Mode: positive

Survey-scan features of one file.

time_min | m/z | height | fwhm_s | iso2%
6.64 | 293.662 | 1.5e4 | 3 | -
6.64 | 570.353 | 9.8e3 | 3 | -
6.64 | 632.322 | 3.8e3 | 3 | -
6.65 | 506.356 | 1.1e4 | 2 | -
6.65 | 780.511 | 6.2e3 | 4 | -
6.65 | 253.633 | 4.3e3 | 3 | -
6.66 | 239.966 | 7.5e3 | 18 | -
6.66 | 490.289 | 4.3e3 | 3 | -
6.66 | 231.910 | 4.1e3 | 5 | -
6.67 | 414.357 | 1.3e4 | 3 | -
6.67 | 736.482 | 8.3e3 | 4 | -
6.67 | 440.410 | 5.1e3 | 3 | -
6.67 | 297.240 | 4.0e3 | 5 | -
6.68 | 594.305 | 4.9e3 | 3 | -
6.68 | 274.656 | 1.4e4 | 3 | -
6.68 | 766.529 | 3.9e3 | 4 | -
6.69 | 331.262 | 1.3e4 | 3 | -
6.70 | 692.455 | 7.7e3 | 3 | 9
6.70 | 421.271 | 6.3e3 | 32 | -
6.70 | 722.503 | 5.4e3 | 4 | -
6.71 | 350.325 | 2.4e4 | 3 | 3
6.71 | 349.294 | 2.0e4 | 3 | -
6.71 | 343.223 | 8.5e3 | 3 | -
6.71 | 309.279 | 6.5e3 | 3 | 59
6.71 | 389.221 | 3.6e3 | 3 | -
6.72 | 151.096 | 8.1e3 | 3 | -
6.72 | 394.351 | 4.6e3 | 3 | -
6.72 | 282.903 | 3.9e3 | 20 | -
6.72 | 678.478 | 7.1e3 | 5 | 11
6.73 | 228.233 | 1.3e4 | 3 | -
6.73 | 486.294 | 1.1e4 | 4 | -
6.73 | 421.266 | 6.3e3 | 3 | -
6.74 | 452.313 | 2.2e4 | 4 | 4
6.74 | 648.429 | 6.4e3 | 4 | -
6.75 | 634.451 | 9.5e3 | 4 | 9
6.76 | 229.139 | 3.6e3 | 5 | -
6.77 | 604.404 | 5.5e3 | 4 | -
6.77 | 282.907 | 3.7e3 | 3 | -
6.77 | 590.424 | 9.9e3 | 5 | -
6.77 | 272.936 | 6.0e3 | 18 | -
6.79 | 546.400 | 9.1e3 | 5 | -
6.79 | 677.340 | 5.1e3 | 3 | 20
6.80 | 490.328 | 2.9e4 | 3 | -
6.80 | 534.391 | 6.2e3 | 4 | -
6.80 | 394.269 | 4.5e3 | 3 | -
6.80 | 536.372 | 4.4e3 | 4 | -
6.81 | 502.370 | 6.1e3 | 5 | -
6.81 | 560.381 | 4.9e3 | 4 | -
6.81 | 507.327 | 4.1e3 | 4 | -
6.81 | 644.376 | 3.9e3 | 5 | -
6.83 | 358.196 | 6.2e3 | 3 | -
6.83 | 463.302 | 4.8e3 | 4 | -
6.83 | 151.035 | 4.0e3 | 17 | -
6.83 | 458.347 | 3.6e3 | 5 | -
6.84 | 419.277 | 5.8e3 | 5 | -
6.85 | 474.298 | 4.2e3 | 4 | -
6.85 | 516.355 | 4.0e3 | 4 | -
6.86 | 245.635 | 3.6e3 | 3 | -
6.87 | 346.270 | 1.1e4 | 3 | -
6.87 | 324.290 | 1.0e4 | 3 | -
6.88 | 341.305 | 3.4e4 | 3 | -
6.88 | 504.306 | 9.2e3 | 3 | -
6.88 | 260.641 | 7.4e3 | 3 | -
6.88 | 520.272 | 5.3e3 | 3 | -
6.88 | 464.314 | 4.1e3 | 4 | -
6.89 | 360.361 | 1.4e4 | 3 | -
6.89 | 285.241 | 6.5e3 | 3 | -
6.89 | 330.245 | 4.1e3 | 4 | -
6.90 | 375.250 | 9.8e3 | 7 | -
6.90 | 428.584 | 1.2e4 | 2 | -
6.90 | 450.355 | 9.3e3 | 3 | -
6.90 | 437.217 | 3.8e3 | 1 | -
6.91 | 546.353 | 1.7e4 | 3 | -
6.91 | 353.265 | 6.7e3 | 3 | -
6.91 | 273.917 | 4.9e3 | 31 | -
6.91 | 104.107 | 1.7e4 | 3 | -
6.91 | 281.662 | 1.4e4 | 3 | -
6.91 | 608.322 | 5.0e3 | 3 | -
6.91 | 354.282 | 3.7e3 | 23 | -
6.94 | 217.104 | 5.5e3 | 27 | -
6.95 | 115.963 | 5.8e3 | 141 | -
6.95 | 400.271 | 3.9e3 | 15 | -
6.96 | 732.551 | 4.9e3 | 19 | -
6.96 | 450.290 | 3.7e3 | 6 | -
6.97 | 309.204 | 9.5e3 | 3 | -
6.97 | 478.327 | 6.7e3 | 16 | -
6.97 | 239.966 | 5.9e3 | 5 | -
6.97 | 297.240 | 4.0e3 | 4 | -
6.98 | 229.139 | 3.8e3 | 10 | -
6.99 | 312.361 | 5.4e3 | 4 | -
7.00 | 644.493 | 5.2e3 | 3 | -
7.00 | 339.288 | 4.4e3 | 8 | -
7.00 | 387.206 | 2.9e4 | 3 | -
7.00 | 191.617 | 7.5e3 | 3 | -
7.00 | 171.104 | 6.4e3 | 3 | -
7.00 | 413.268 | 4.7e3 | 33 | -
7.01 | 101.951 | 9.0e3 | 2 | -
7.01 | 231.910 | 7.1e3 | 2 | -
7.02 | 441.188 | 5.4e3 | 3 | -
7.02 | 325.235 | 3.8e3 | 3 | -
7.02 | 808.580 | 2.2e4 | 3 | -
7.02 | 780.550 | 1.7e4 | 5 | -
7.02 | 411.762 | 1.1e4 | 2 | -
7.02 | 588.257 | 7.6e3 | 3 | -
7.02 | 448.291 | 7.5e3 | 3 | -
7.02 | 600.467 | 5.5e3 | 3 | -
7.02 | 832.580 | 5.3e3 | 9 | -
7.03 | 566.275 | 1.8e4 | 3 | -
7.03 | 302.615 | 6.8e3 | 3 | -
7.03 | 583.265 | 6.5e3 | 3 | -
7.03 | 804.546 | 5.9e3 | 3 | -
7.03 | 867.538 | 5.7e3 | 4 | -
7.03 | 399.216 | 4.1e3 | 3 | -
7.03 | 279.612 | 4.1e3 | 4 | -
7.03 | 538.243 | 2.8e4 | 3 | 36
7.03 | 461.263 | 1.7e4 | 4 | -
7.03 | 269.643 | 1.7e4 | 4 | -
7.03 | 482.834 | 1.7e4 | 2 | -
7.03 | 310.310 | 1.5e4 | 3 | -
7.03 | 518.253 | 1.2e4 | 4 | -
7.03 | 963.637 | 8.5e3 | 2 | 13
7.03 | 273.163 | 8.0e3 | 4 | -
7.03 | 500.244 | 7.6e3 | 4 | -
7.03 | 504.536 | 5.1e3 | 2 | -
7.03 | 529.255 | 5.0e3 | 2 | -
7.03 | 520.771 | 4.8e3 | 3 | -
7.03 | 494.316 | 4.4e3 | 20 | -
7.03 | 512.280 | 3.8e3 | 3 | -
7.03 | 258.130 | 3.7e3 | 7 | -
7.03 | 579.269 | 3.7e3 | 2 | -
7.04 | 480.404 | 2.6e4 | 3 | -
7.04 | 273.166 | 7.4e3 | 4 | -
7.04 | 290.138 | 7.0e3 | 4 | -
7.04 | 985.607 | 3.9e3 | 3 | -
7.04 | 432.785 | 3.8e3 | 3 | -
7.04 | 271.980 | 3.7e3 | 4 | -
7.05 | 514.332 | 8.4e3 | 3 | -
7.05 | 646.278 | 1.1e4 | 3 | -
7.05 | 541.293 | 7.2e3 | 3 | -
7.05 | 531.307 | 6.0e3 | 3 | -
7.05 | 556.442 | 4.9e3 | 4 | -
7.05 | 283.175 | 4.0e3 | 5 | -
7.06 | 506.359 | 2.9e4 | 3 | -
7.06 | 631.328 | 2.1e4 | 3 | -
7.06 | 530.378 | 1.7e4 | 3 | -
7.06 | 546.774 | 1.5e4 | 2 | -
7.06 | 526.023 | 1.5e4 | 2 | -
7.06 | 184.073 | 8.2e3 | 3 | -
7.06 | 614.336 | 7.5e3 | 3 | -
7.06 | 311.163 | 6.5e3 | 3 | -
7.06 | 647.290 | 5.2e3 | 4 | -
7.06 | 627.469 | 4.1e3 | 1 | -
7.06 | 283.661 | 3.6e3 | 3 | -
7.06 | 625.312 | 1.4e4 | 3 | -
7.06 | 282.669 | 1.3e4 | 3 | -
7.06 | 552.331 | 7.9e3 | 3 | -
7.06 | 294.188 | 7.3e3 | 3 | -
7.06 | 315.649 | 6.8e3 | 4 | -
7.06 | 554.333 | 6.7e3 | 3 | -
7.06 | 535.355 | 5.9e3 | 3 | -
7.06 | 303.192 | 5.4e3 | 3 | -
7.06 | 630.306 | 5.1e3 | 3 | -
7.07 | 290.669 | 2.4e4 | 4 | -
7.07 | 323.638 | 1.8e4 | 4 | -
7.07 | 592.345 | 1.0e4 | 3 | 20
7.07 | 626.301 | 9.1e3 | 3 | 28
7.07 | 332.626 | 7.9e3 | 4 | -
7.07 | 370.363 | 6.7e3 | 4 | -
7.07 | 735.416 | 9.0e3 | 3 | -
7.07 | 512.416 | 6.7e3 | 3 | -
7.09 | 468.389 | 6.0e3 | 3 | -
7.10 | 229.139 | 4.2e3 | 18 | -
7.11 | 429.318 | 4.9e3 | 3 | -
7.11 | 184.004 | 5.6e3 | 7 | -
7.12 | 232.890 | 3.8e3 | 20 | -
7.12 | 280.263 | 3.7e3 | 3 | -
7.13 | 341.267 | 6.4e3 | 2 | -
7.13 | 371.765 | 6.2e3 | 46 | -
7.13 | 530.316 | 4.3e3 | 3 | -
7.13 | 508.337 | 3.7e4 | 3 | 4
7.13 | 297.240 | 4.3e3 | 4 | -
7.14 | 530.322 | 4.8e3 | 3 | -
7.15 | 221.120 | 2.7e4 | 3 | -
7.15 | 311.254 | 2.3e4 | 3 | -
7.15 | 487.237 | 1.9e4 | 3 | 6
7.15 | 367.195 | 1.0e4 | 3 | -
7.15 | 441.237 | 1.0e4 | 3 | -
7.15 | 504.226 | 4.2e3 | 2 | -
7.15 | 184.112 | 1.8e4 | 3 | -
7.15 | 237.222 | 1.7e4 | 3 | -
7.15 | 329.269 | 1.7e4 | 3 | -
7.15 | 351.251 | 7.9e3 | 3 | -
7.15 | 219.210 | 6.2e3 | 3 | -
7.15 | 430.209 | 4.5e3 | 3 | -
7.15 | 437.197 | 3.7e3 | 3 | -
7.15 | 334.204 | 3.7e3 | 3 | -
7.16 | 413.220 | 3.2e4 | 3 | 4
7.16 | 572.368 | 6.9e3 | 4 | -
7.16 | 294.671 | 5.9e3 | 4 | -
7.16 | 397.239 | 4.2e3 | 3 | -
